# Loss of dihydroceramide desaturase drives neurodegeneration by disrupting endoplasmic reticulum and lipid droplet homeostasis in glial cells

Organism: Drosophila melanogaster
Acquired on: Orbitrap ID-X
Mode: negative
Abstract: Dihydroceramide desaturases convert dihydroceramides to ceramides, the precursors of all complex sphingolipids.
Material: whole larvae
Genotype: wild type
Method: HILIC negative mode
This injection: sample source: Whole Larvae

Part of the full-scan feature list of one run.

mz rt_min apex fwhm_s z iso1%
76.027 6.80 2.5e4 9 - -
683.188 6.80 2.1e4 3 - -
119.034 6.80 1.6e4 7 - -
85.278 6.81 6.4e4 12 - -
886.791 6.81 3.9e4 3 - -
76.970 6.82 8.3e4 16 - -
93.001 6.82 2.5e4 2 - -
885.286 6.83 1.9e5 5 2 66
368.119 6.83 1.6e5 10 - -
202.057 6.83 1.6e5 6 - -
89.024 6.83 1.4e5 2 - -
726.231 6.83 1.0e5 6 1 26
387.114 6.83 1.9e5 9 1 12
377.085 6.83 1.7e5 8 1 20
202.062 6.83 9.4e4 4 - -
85.277 6.83 6.9e4 10 - -
719.203 6.83 5.3e4 8 - -
95.980 6.83 3.9e4 12 - -
926.300 6.83 2.0e4 5 - -
76.026 6.84 5.3e4 9 - -
253.218 6.84 2.5e4 10 - -
202.068 6.85 1.5e5 3 - -
202.088 6.85 1.2e5 6 - -
202.090 6.85 1.2e5 7 - -
75.916 6.85 8.5e4 11 - -
75.914 6.85 7.0e4 10 - -
886.288 6.85 5.3e4 7 - -
745.252 6.85 2.9e4 5 - -
202.503 6.85 2.1e4 4 - -
95.025 6.85 1.8e4 10 - -
824.246 6.85 1.6e5 5 1 36
924.795 6.85 6.4e4 7 2 76
202.010 6.85 5.4e4 6 - -
729.232 6.85 3.7e4 7 - -
747.231 6.85 2.8e4 8 - -
404.104 6.85 2.5e4 9 - -
179.056 6.86 1.3e5 4 - -
676.180 6.86 5.6e4 5 - -
89.024 6.87 1.9e5 5 - -
93.009 6.87 1.4e5 3 - -
203.068 6.87 3.0e4 6 - -
164.072 6.87 2.5e4 43 - -
78.959 6.88 1.3e5 5 - -
202.059 6.88 7.4e4 8 - -
925.798 6.88 3.6e4 5 - -
202.054 6.88 5.6e4 2 - -
664.162 6.88 2.1e4 8 - -
964.338 6.88 2.1e4 4 - -
341.099 6.89 1.6e5 5 - -
87.009 6.89 2.3e4 41 - -
179.056 6.90 1.0e5 7 - -
173.489 6.90 9.0e4 5 - -
83.025 6.90 5.9e4 20 - -
202.102 6.90 5.4e4 6 - -
136.943 6.90 1.9e4 8 - -
622.220 6.90 6.7e4 4 - -
705.207 6.90 2.2e4 8 - -
111.020 6.90 1.8e4 8 - -
114.936 6.90 1.6e4 6 - -
824.248 6.91 6.4e4 4 - -
135.045 6.91 4.5e4 38 - -
600.157 6.91 1.3e4 4 - -
178.051 6.92 1.7e5 38 - -
128.035 6.93 1.9e5 2 - -
130.087 6.93 1.0e5 30 - -
322.045 6.93 8.4e4 9 - -
622.222 6.93 7.3e4 4 1 31
141.021 6.93 3.9e4 2 - -
281.107 6.93 2.7e4 8 - -
157.123 6.93 2.0e4 49 - -
130.041 6.93 1.6e4 8 - -
116.007 6.93 1.2e4 3 - -
125.899 6.93 1.2e4 15 - -
133.017 6.93 3.3e4 5 - -
133.018 6.93 3.2e4 3 - -
124.040 6.93 1.6e4 3 - -
976.462 6.93 1.6e4 3 - -
132.020 6.93 1.5e4 40 - -
229.012 6.93 1.3e4 5 - -
202.071 6.94 9.8e4 8 - -
929.705 6.94 3.2e4 2 - -
964.343 6.94 2.5e4 2 - -
363.090 6.95 5.2e4 10 - -
123.902 6.95 4.0e4 16 - -
71.014 6.95 1.9e4 6 - -
726.235 6.95 1.4e4 3 - -
157.052 6.95 2.3e4 6 - -
930.123 6.95 2.1e4 4 - -
96.977 6.95 2.1e4 3 - -
976.351 6.95 1.6e4 5 - -
705.209 6.95 1.4e4 4 - -
133.011 6.96 1.6e4 5 - -
135.945 6.96 1.2e4 19 - -
258.039 6.97 3.3e4 9 - -
781.206 6.97 3.1e4 3 - -
743.250 6.97 2.2e4 3 - -
943.251 6.99 2.2e4 6 1 46
189.052 6.99 1.5e4 9 - -
601.138 7.00 1.8e5 7 1 16
768.140 7.00 6.7e4 7 1 25
212.507 7.00 1.7e4 6 - -
78.959 7.01 1.0e5 3 - -
93.001 7.01 2.5e4 11 - -
202.056 7.01 1.2e4 6 - -
202.071 7.03 4.9e4 3 - -
519.052 7.03 3.6e4 5 - -
686.054 7.03 1.5e4 5 - -
601.140 7.04 1.9e5 9 1 16
78.959 7.04 9.2e4 7 - -
421.075 7.04 4.8e4 8 1 13
346.055 7.04 4.7e4 8 1 15
503.162 7.04 4.0e4 6 - -
519.055 7.04 3.4e4 3 - -
943.258 7.04 2.0e4 6 - -
157.052 7.04 1.7e4 3 - -
769.137 7.04 1.6e4 3 - -
290.968 7.04 1.2e4 7 - -
241.012 7.04 1.2e4 7 - -
128.035 7.05 1.7e5 3 - -
89.024 7.05 1.4e5 8 - -
78.959 7.05 1.0e5 1 - -
115.004 7.05 1.0e5 5 - -
112.052 7.05 6.8e4 8 - -
74.025 7.05 4.4e4 5 - -
98.025 7.05 4.0e4 23 - -
168.991 7.05 1.2e4 9 - -
91.022 7.05 1.3e5 4 - -
91.030 7.05 4.0e4 30 - -
116.072 7.07 3.5e4 5 1 7
945.564 7.07 1.2e4 4 - -
83.025 7.08 5.2e4 10 - -
261.038 7.08 2.7e4 8 - -
114.056 7.08 1.5e5 2 - -
174.957 7.08 1.4e4 11 - -
99.020 7.10 7.5e4 6 - -
74.025 7.10 4.6e4 5 - -
90.010 7.10 3.2e4 13 - -
128.035 7.11 1.7e5 4 - -
89.024 7.11 1.4e5 3 - -
161.046 7.11 7.3e4 3 - -
141.021 7.11 3.4e4 13 - -
475.131 7.12 1.5e4 8 1 17
114.936 7.12 1.2e4 9 - -
145.062 7.12 1.3e4 4 - -
404.104 7.12 1.3e4 6 - -
123.902 7.13 3.2e4 14 - -
173.488 7.13 1.4e4 11 - -
89.024 7.14 1.3e5 2 - -
157.052 7.14 2.0e4 7 - -
96.977 7.14 1.7e4 16 - -
76.970 7.15 4.0e4 6 - -
91.030 7.15 3.9e4 2 - -
128.035 7.16 1.6e5 3 - -
631.149 7.16 2.9e4 3 - -
166.054 7.16 2.7e4 38 - -
602.144 7.16 1.2e4 4 - -
93.001 7.17 3.0e4 4 1 10
145.062 7.17 1.2e4 10 - -
112.052 7.17 6.5e4 8 - -
83.025 7.17 4.9e4 5 - -
111.009 7.17 3.8e4 3 - -
90.010 7.17 3.5e4 5 - -
91.030 7.17 3.4e4 4 1 9
99.020 7.19 7.4e4 6 - -
631.150 7.19 2.8e4 3 1 22
167.021 7.19 1.7e4 9 - -
763.192 7.19 1.5e4 5 1 38
161.046 7.20 1.6e5 5 - -
85.030 7.20 4.9e4 5 1 6
157.052 7.20 2.0e4 5 - -
504.165 7.20 1.2e4 11 - -
96.970 7.21 1.8e5 8 - -
129.019 7.21 1.7e5 9 1 6
445.053 7.21 1.1e5 7 1 10
519.052 7.21 6.7e4 6 1 17
549.063 7.21 5.5e4 3 1 16
199.002 7.21 3.6e4 7 1 8
97.041 7.21 3.6e4 15 - -
117.020 7.21 2.6e4 3 - -
579.073 7.21 1.3e4 6 1 25
114.056 7.22 1.6e5 34 - -
89.024 7.22 1.4e5 29 - -
130.087 7.22 1.0e5 27 - -
116.072 7.22 4.3e4 39 - -
147.030 7.22 4.1e4 14 - -
78.959 7.22 3.4e4 2 - -
76.970 7.23 3.5e4 7 - -
175.036 7.23 2.8e4 9 - -
116.929 7.23 1.9e4 11 - -
291.037 7.23 1.6e4 8 - -
631.151 7.23 1.5e4 4 - -
173.489 7.23 1.2e4 6 - -
180.067 7.24 7.7e4 9 1 6
111.009 7.24 4.4e4 6 1 7
78.959 7.24 3.9e4 3 - -
141.021 7.24 3.2e4 7 - -
763.193 7.24 1.7e4 6 - -
74.025 7.26 4.3e4 10 - -
274.141 7.26 2.1e4 8 1 14
132.030 7.26 1.2e4 10 - -
